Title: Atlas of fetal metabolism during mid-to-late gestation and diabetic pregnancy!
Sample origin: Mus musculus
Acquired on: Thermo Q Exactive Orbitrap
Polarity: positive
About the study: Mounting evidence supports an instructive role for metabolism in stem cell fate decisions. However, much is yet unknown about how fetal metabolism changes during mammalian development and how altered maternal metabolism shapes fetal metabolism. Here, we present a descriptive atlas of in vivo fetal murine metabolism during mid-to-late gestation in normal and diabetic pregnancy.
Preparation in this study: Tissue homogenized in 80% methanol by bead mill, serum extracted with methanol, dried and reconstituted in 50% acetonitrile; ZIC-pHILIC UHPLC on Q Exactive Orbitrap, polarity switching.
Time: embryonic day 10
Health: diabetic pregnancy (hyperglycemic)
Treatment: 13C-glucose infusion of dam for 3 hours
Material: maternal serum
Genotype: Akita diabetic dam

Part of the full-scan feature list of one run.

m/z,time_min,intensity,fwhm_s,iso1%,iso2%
106.0864,10.03,1.2e4,58,-,-
150.1122,10.03,1.2e4,65,-,-
168.0686,10.03,1.2e4,62,-,-
128.1069,10.03,1.1e4,65,-,-
617.1776,10.03,1.1e4,62,-,-
277.9664,10.03,1.1e4,31,-,-
180.0614,10.03,1.0e4,17,-,-
142.9478,10.09,1.2e5,27,-,-
337.1230,10.09,4.9e4,17,-,-
201.9723,10.09,4.6e4,24,-,-
122.0063,10.09,3.3e4,24,-,-
310.1681,10.09,2.8e4,21,-,-
164.9297,10.09,2.4e4,21,-,-
244.0326,10.09,2.4e4,27,-,-
105.0742,10.09,2.2e4,68,-,-
205.0039,10.09,2.2e4,21,-,-
218.9837,10.09,2.1e4,24,-,-
160.0965,10.09,1.9e4,75,-,-
158.9217,10.09,1.8e4,21,-,-
221.0167,10.09,1.8e4,24,-,-
90.0553,10.09,1.7e4,68,-,-
136.0425,10.09,1.7e4,58,-,-
186.1064,10.09,1.7e4,65,-,-
262.9062,10.09,1.6e4,13,-,-
300.8907,10.09,1.5e4,17,-,-
120.9723,10.09,1.5e4,17,-,-
280.9832,10.09,1.2e4,21,-,-
141.1131,10.09,1.2e4,62,-,-
284.1961,10.09,1.2e4,45,-,-
163.0325,10.09,1.2e4,17,-,-
182.0931,10.09,1.1e4,62,-,-
146.0267,10.09,1.1e4,45,-,-
174.1274,10.09,9.8e3,119,-,-
165.1131,10.09,9.2e3,62,-,-
156.0765,10.15,1.9e5,34,7,-
250.0503,10.15,3.1e4,24,-,-
203.0523,10.15,3.0e4,21,-,-
242.9986,10.15,2.8e4,24,-,-
223.9539,10.15,2.6e4,21,-,-
202.0682,10.15,2.3e4,21,-,-
220.9247,10.15,2.0e4,21,-,-
238.0373,10.15,2.0e4,14,-,-
261.1203,10.15,2.0e4,24,-,-
193.0944,10.15,1.5e4,24,-,-
212.1085,10.15,1.5e4,42,-,-
235.0798,10.15,1.4e4,45,-,-
303.9200,10.15,1.3e4,14,-,-
275.0904,10.15,1.3e4,21,-,-
315.1845,10.15,1.2e4,17,-,-
281.9381,10.15,9.8e3,17,-,-
183.0971,10.15,9.5e3,116,-,-
236.0727,10.15,9.3e3,17,-,-
330.0720,10.15,7.2e3,14,-,-
308.0900,10.20,1.2e5,68,-,-
613.1572,10.20,8.9e4,17,28,-
122.0811,10.20,4.3e4,68,-,-
175.1187,10.20,3.4e4,24,-,-
162.0758,10.20,3.2e4,68,-,-
347.0165,10.20,3.1e4,21,-,-
128.9534,10.20,1.3e4,17,-,-
251.0690,10.20,1.3e4,58,-,-
312.9994,10.20,1.1e4,17,-,-
142.0516,10.20,9.2e3,17,-,-
342.2009,10.20,8.3e3,14,-,-
147.0761,10.26,6.6e4,51,14,-
346.0084,10.26,6.6e4,18,-,-
76.0398,10.26,4.9e4,65,-,-
212.1299,10.26,4.6e4,41,-,-
194.0656,10.26,2.7e4,21,-,-
177.0390,10.26,1.9e4,21,-,-
132.0766,10.26,1.8e4,38,-,-
201.1593,10.26,1.4e4,48,-,-
166.0860,10.26,1.2e4,65,-,-
158.0961,10.26,8.5e3,119,-,-
134.0446,10.26,7.7e3,66,-,-
198.9430,10.32,4.9e4,38,-,-
163.0532,10.32,4.2e4,61,-,-
300.9730,10.32,3.7e4,14,-,-
224.9783,10.32,3.6e4,28,-,-
370.0967,10.32,2.6e4,18,-,-
112.0870,10.32,2.2e4,65,-,-
450.9922,10.32,1.3e4,44,-,-
164.9201,10.32,1.3e4,28,-,-
257.1681,10.32,8.5e3,65,-,-
365.2056,10.32,8.2e3,112,-,-
184.1329,10.32,7.6e3,28,-,-
183.1013,10.32,7.2e3,31,-,-
186.1120,10.32,7.2e3,59,-,-
254.9382,10.32,7.1e3,28,-,-
113.0598,10.32,6.6e3,42,-,-
220.1816,10.32,6.3e3,105,-,-
244.0230,10.38,8.8e4,24,13,14
160.0601,10.38,7.2e4,21,-,-
202.9967,10.38,4.8e4,28,-,-
193.9877,10.38,4.2e4,28,-,-
262.8872,10.38,3.3e4,24,-,-
374.9401,10.38,2.4e4,21,-,-
413.0325,10.38,2.1e4,17,-,-
221.0072,10.38,2.1e4,24,-,-
73.2736,10.38,1.9e4,17,-,-
164.0914,10.38,1.8e4,62,-,-
171.1374,10.38,1.8e4,62,-,-
146.9800,10.38,1.7e4,65,-,-
260.0006,10.38,1.7e4,24,-,-
170.1172,10.38,1.6e4,122,-,-
252.1436,10.38,1.5e4,65,-,-
212.0524,10.38,1.5e4,45,-,-
435.0143,10.38,1.1e4,21,-,-
189.1481,10.38,1.0e4,65,-,-
191.1274,10.38,7.5e3,105,-,-
218.1381,10.38,7.3e3,62,-,-
117.0659,10.38,6.7e3,62,-,-
133.0276,10.44,2.5e5,17,-,-
252.9763,10.44,2.4e5,17,-,-
137.9829,10.44,2.2e5,21,-,-
176.9611,10.44,8.3e4,28,-,-
465.9241,10.44,6.1e4,17,-,-
363.0142,10.44,5.9e4,14,-,-
293.2307,10.44,5.5e4,21,-,-
293.0450,10.44,5.4e4,21,-,-
230.9944,10.44,5.2e4,17,-,-
247.0917,10.44,5.2e4,14,-,-
276.9636,10.44,4.8e4,21,-,-
212.0844,10.44,4.3e4,58,-,-
144.9819,10.44,4.1e4,68,-,-
391.9569,10.44,3.8e4,17,-,-
292.9590,10.44,3.8e4,21,-,-
292.9677,10.44,3.5e4,24,-,-
482.9634,10.44,3.2e4,14,-,-
448.9072,10.44,3.2e4,17,-,-
250.0167,10.44,3.0e4,14,-,-
580.9173,10.44,2.9e4,14,-,-
293.1188,10.44,2.6e4,21,-,-
240.9051,10.44,2.4e4,21,-,-
317.9902,10.44,2.3e4,17,-,-
467.9215,10.44,1.6e4,14,-,-
235.0921,10.44,1.6e4,25,-,-
179.0092,10.44,1.5e4,14,-,-
120.9566,10.44,1.5e4,17,-,-
487.9186,10.44,1.4e4,14,-,-
306.0258,10.44,1.3e4,14,-,-
277.1984,10.44,1.2e4,65,-,-
218.9742,10.44,1.1e4,24,-,-
256.9271,10.44,1.1e4,14,-,-
177.1481,10.44,1.1e4,66,-,-
625.9121,10.44,9.7e3,14,-,-
157.0856,10.44,8.7e3,38,-,-
262.1430,10.44,7.4e3,44,-,-
236.1121,10.44,6.4e3,52,-,-
257.9316,10.50,8.5e4,24,-,-
371.0187,10.50,7.9e4,28,15,-
367.9696,10.50,5.8e4,17,-,-
293.0380,10.50,4.8e4,17,-,-
235.9499,10.50,4.5e4,17,-,-
212.1052,10.50,3.4e4,41,-,-
597.9568,10.50,3.1e4,14,-,-
470.8795,10.50,2.9e4,14,-,-
153.9567,10.50,2.8e4,17,-,-
388.0452,10.50,2.8e4,28,-,-
372.9252,10.50,2.6e4,17,-,-
695.9106,10.50,2.4e4,14,-,-
254.9722,10.50,2.1e4,17,-,-
350.9305,10.50,1.9e4,14,-,-
469.0335,10.50,1.6e4,14,-,-
268.9499,10.50,1.5e4,14,-,-
273.9058,10.50,1.4e4,17,-,-
212.1115,10.50,9.7e3,52,-,-
191.0327,10.50,9.4e3,14,-,-
292.9409,10.50,9.2e3,17,-,-
393.0007,10.50,9.2e3,31,-,-
198.1120,10.50,8.5e3,58,-,-
142.9383,10.55,1.2e5,28,-,-
192.0498,10.55,7.2e4,17,-,-
351.1021,10.55,4.7e4,17,-,-
158.9121,10.55,2.6e4,24,-,-
183.9647,10.55,2.2e4,24,-,-
396.9123,10.55,1.9e4,17,-,-
453.8625,10.55,1.8e4,17,-,-
444.0299,10.55,1.6e4,20,-,-
354.0251,10.55,1.3e4,21,-,-
173.0804,10.55,9.2e3,69,-,-
369.0233,10.55,7.9e3,21,-,-
253.1792,10.55,6.7e3,45,-,-
157.0128,10.61,1.6e4,24,-,-
353.9961,10.66,5.6e4,14,-,-
334.9635,10.66,3.0e4,10,-,-
254.1604,10.66,6.5e3,17,-,-
268.0654,10.72,7.2e4,17,-,-
139.0023,10.72,3.2e4,24,-,-
238.0914,10.72,2.5e4,17,-,-
164.1278,10.72,1.6e4,24,-,-
224.0758,10.72,1.6e4,17,-,-
212.1157,10.72,9.6e3,52,-,-
239.1483,10.72,6.0e3,38,-,-
171.1201,10.72,5.7e3,70,-,-
407.0291,10.78,3.0e5,17,36,10
274.0399,10.78,2.8e5,17,17,13
407.0418,10.78,2.3e5,13,28,13
193.0339,10.78,2.0e5,17,13,-
147.0285,10.78,1.2e5,17,-,-
599.0558,10.78,1.1e5,13,49,-
505.0063,10.78,8.6e4,14,36,-
429.0109,10.78,8.2e4,17,43,-
175.1437,10.78,6.1e4,20,-,-
354.0058,10.78,5.4e4,27,26,15
175.0234,10.78,5.2e4,24,-,-
296.0967,10.78,4.5e4,13,-,-
218.0258,10.78,4.4e4,13,-,-
424.0556,10.78,3.9e4,14,-,-
621.0370,10.78,3.7e4,14,-,-
213.0705,10.78,3.6e4,17,-,-
129.0181,10.78,3.3e4,13,-,-
207.0611,10.78,2.9e4,17,-,-
429.0238,10.78,2.8e4,14,28,-
490.9986,10.78,2.5e4,17,-,-
317.0455,10.78,2.3e4,17,-,-
313.0330,10.78,2.2e4,20,-,-
272.0069,10.78,1.9e4,20,-,-
618.1164,10.78,1.5e4,10,-,-
191.0662,10.78,1.4e4,20,-,-
444.9858,10.78,1.4e4,14,-,-
251.0240,10.78,1.4e4,20,-,-
492.0012,10.78,1.3e4,14,-,-
235.0556,10.78,1.3e4,17,-,-
277.0032,10.78,1.3e4,13,-,-
423.0062,10.78,1.2e4,14,-,-
450.9792,10.78,1.1e4,17,-,-
301.0597,10.78,9.4e3,14,-,-
165.0506,10.78,8.8e3,35,-,-
524.0667,10.78,8.0e3,17,-,-
330.9901,10.78,7.8e3,17,-,-
171.0530,10.78,6.8e3,63,-,-
226.1069,10.78,6.6e3,41,-,-
235.1169,10.78,5.5e3,70,-,-
220.1770,10.78,5.5e3,71,-,-
216.1225,10.78,5.1e3,74,-,-
278.0112,10.83,9.5e4,31,19,13
526.9892,10.83,2.7e4,14,42,-
426.0896,10.83,1.3e4,24,-,-
252.9712,10.83,1.3e4,27,-,-
410.9569,10.83,1.1e4,20,-,-
319.0372,10.83,1.1e4,20,-,-
290.0348,10.83,7.3e3,24,-,-
354.2836,10.83,5.2e3,74,-,-
236.9974,10.89,7.7e4,35,-,-
375.9879,10.89,1.2e4,31,-,-
539.1184,10.89,1.1e4,14,-,-
401.9990,10.89,9.1e3,20,-,-
381.0250,10.89,8.3e3,20,-,-
293.9850,10.89,7.0e3,24,-,-
421.3203,10.89,5.1e3,61,-,-
133.0796,10.95,2.7e4,52,-,-
213.1202,10.95,2.0e4,17,-,-
299.9930,10.95,2.0e4,42,-,-
133.1127,10.95,2.0e4,14,-,-
133.1378,10.95,1.9e4,14,-,-
133.0557,10.95,1.7e4,21,-,-
347.1048,10.95,9.3e3,14,-,-
445.0689,10.95,8.2e3,14,-,-
258.9792,10.95,7.1e3,42,-,-
133.0899,10.95,6.4e3,14,-,-
115.0867,11.00,2.1e5,21,6,-
347.0923,11.00,2.8e4,18,23,-
134.0940,11.00,1.7e4,17,-,-
177.0865,11.00,1.6e4,25,-,-
344.1837,11.00,1.4e4,17,-,-
369.0742,11.00,1.2e4,17,-,-
70.0658,11.00,7.3e3,14,-,-
298.9589,11.00,4.2e3,21,-,-
397.9695,11.00,4.2e3,21,-,-
155.0787,11.06,8.5e4,21,-,-
196.0926,11.06,2.8e4,21,-,-
163.1073,11.06,2.5e4,25,-,-
195.0586,11.06,1.8e4,18,-,-
177.0606,11.06,1.6e4,18,-,-
133.0571,11.06,1.5e4,18,-,-
237.1186,11.06,8.6e3,18,-,-
253.0424,11.06,7.5e3,14,-,-
189.1341,11.30,5.9e4,25,-,-
265.1499,11.36,1.9e4,21,-,-
161.1350,11.36,1.7e4,18,-,-
161.1224,11.36,1.5e4,15,-,-
161.1819,11.36,1.5e4,21,-,-
205.1178,11.36,9.9e3,28,-,-
404.1736,11.36,8.0e3,36,-,-
161.1339,11.36,7.5e3,18,-,-
303.0680,11.36,6.1e3,15,-,-
375.1232,11.36,5.3e3,14,-,-
164.1358,11.36,4.9e3,54,-,-
183.1099,11.42,8.7e4,21,-,-
223.0897,11.42,2.4e4,21,-,-
205.0918,11.42,2.3e4,21,-,-
162.1252,11.42,1.7e4,21,-,-
281.0863,11.42,1.6e4,21,-,-
144.1016,11.42,1.6e4,33,-,-
372.2148,11.42,1.5e4,21,-,-
224.1232,11.42,1.3e4,21,-,-
196.1175,11.42,8.0e3,47,-,-
303.0555,11.42,7.2e3,15,-,-
300.9827,11.42,7.0e3,54,-,-
263.0819,11.42,6.5e3,15,-,-
281.2657,11.42,6.2e3,50,-,-
269.0097,11.42,6.2e3,43,-,-
322.9643,11.42,4.1e3,40,-,-
266.9656,11.48,1.4e4,64,-,-
218.9835,11.48,1.2e4,57,-,-
199.0836,11.48,5.2e3,15,-,-
201.1116,11.48,4.2e3,50,-,-
330.0718,11.48,4.0e3,46,-,-
198.0069,11.48,4.0e3,29,-,-
260.0098,11.48,3.8e3,32,-,-
91.0539,11.48,3.5e3,43,-,-
202.0681,11.54,2.7e4,39,-,-
242.9985,11.54,2.3e4,50,-,-
250.0372,11.54,1.7e4,22,-,-
261.1201,11.54,1.3e4,46,-,-
219.9825,11.54,8.4e3,40,-,-
217.9501,11.54,8.4e3,47,-,-
280.9830,11.54,7.8e3,50,-,-
267.9756,11.54,6.3e3,40,-,-
288.9475,11.54,6.1e3,46,-,-
259.9623,11.54,6.0e3,32,-,-
283.9921,11.54,6.0e3,57,-,-
81.0175,11.54,5.9e3,54,-,-
178.0994,11.54,5.8e3,32,-,-
183.1013,11.54,5.7e3,46,-,-
274.2730,11.54,5.0e3,57,-,-
237.0114,11.54,4.5e3,36,-,-
179.9903,11.54,4.1e3,32,-,-
182.0232,11.54,4.0e3,57,-,-
173.1530,11.54,3.8e3,40,-,-
303.9198,11.54,3.8e3,22,-,-
168.0433,11.54,3.6e3,25,-,-
172.1691,11.54,3.6e3,43,-,-
187.1324,11.54,3.6e3,43,-,-
151.0863,11.54,3.4e3,29,-,-
161.9793,11.54,3.3e3,40,-,-
203.0062,11.60,7.7e4,60,-,-
220.9247,11.60,1.5e4,43,-,-
203.0522,11.60,1.1e4,36,-,-
205.0038,11.60,9.9e3,57,-,-
222.9200,11.60,9.7e3,40,-,-
240.9241,11.60,5.8e3,46,-,-
177.0762,11.60,5.1e3,21,-,-
274.9930,11.60,4.8e3,39,-,-
354.0345,11.60,4.7e3,40,-,-
157.1697,11.60,4.4e3,40,-,-
315.1483,11.60,4.1e3,54,-,-
193.9877,11.60,3.8e3,46,-,-
137.0246,11.60,3.4e3,43,-,-
142.9478,11.66,6.3e4,57,-,-
164.9297,11.66,2.1e4,43,-,-
212.0606,11.66,1.7e4,36,-,-
312.9992,11.66,1.5e4,43,-,-
225.0200,11.66,1.2e4,46,-,-
244.0325,11.66,1.0e4,53,-,-
197.0081,11.66,8.7e3,47,-,-
198.9429,11.66,8.0e3,54,-,-
137.9801,11.66,6.7e3,40,-,-
177.9933,11.66,6.3e3,36,-,-
332.0533,11.66,5.9e3,53,-,-
348.9754,11.66,5.8e3,39,-,-
177.0398,11.66,5.0e3,21,-,-
199.0411,11.66,4.8e3,33,-,-
302.9651,11.66,4.7e3,25,-,-
203.9696,11.66,4.6e3,36,-,-
262.9060,11.66,4.5e3,18,-,-
354.0223,11.66,4.5e3,21,-,-
160.0536,11.66,4.2e3,18,-,-
160.0220,11.66,4.2e3,21,-,-
157.0281,11.66,4.1e3,47,-,-
200.1277,11.66,4.1e3,50,-,-
154.0859,11.66,4.0e3,50,-,-
190.1433,11.66,3.8e3,32,-,-
111.0806,11.66,3.7e3,47,-,-
120.9722,11.72,3.2e4,39,-,-
201.9722,11.72,2.7e4,50,-,-
128.9534,11.72,2.6e4,43,-,-
275.0901,11.72,2.3e4,50,-,-
223.9539,11.72,2.3e4,43,-,-
186.9436,11.72,2.2e4,39,-,-
180.0614,11.72,1.5e4,46,-,-
274.0560,11.72,1.4e4,39,-,-
144.9271,11.72,1.4e4,43,-,-
223.9859,11.72,1.0e4,39,-,-
221.0165,11.72,9.5e3,50,-,-
256.0581,11.72,9.5e3,43,-,-
158.9217,11.72,8.7e3,53,-,-
204.0065,11.72,8.4e3,54,-,-
179.0273,11.72,8.0e3,43,-,-
168.9456,11.72,7.7e3,36,-,-
297.9599,11.72,7.5e3,36,-,-
181.0305,11.72,6.6e3,47,-,-
391.9592,11.72,5.6e3,36,-,-
313.9822,11.72,5.3e3,25,-,-
226.9358,11.72,5.2e3,14,-,-
273.9592,11.72,4.5e3,29,-,-
122.9698,11.72,4.2e3,15,-,-
202.9173,11.72,4.0e3,32,-,-
239.9638,11.72,4.0e3,25,-,-
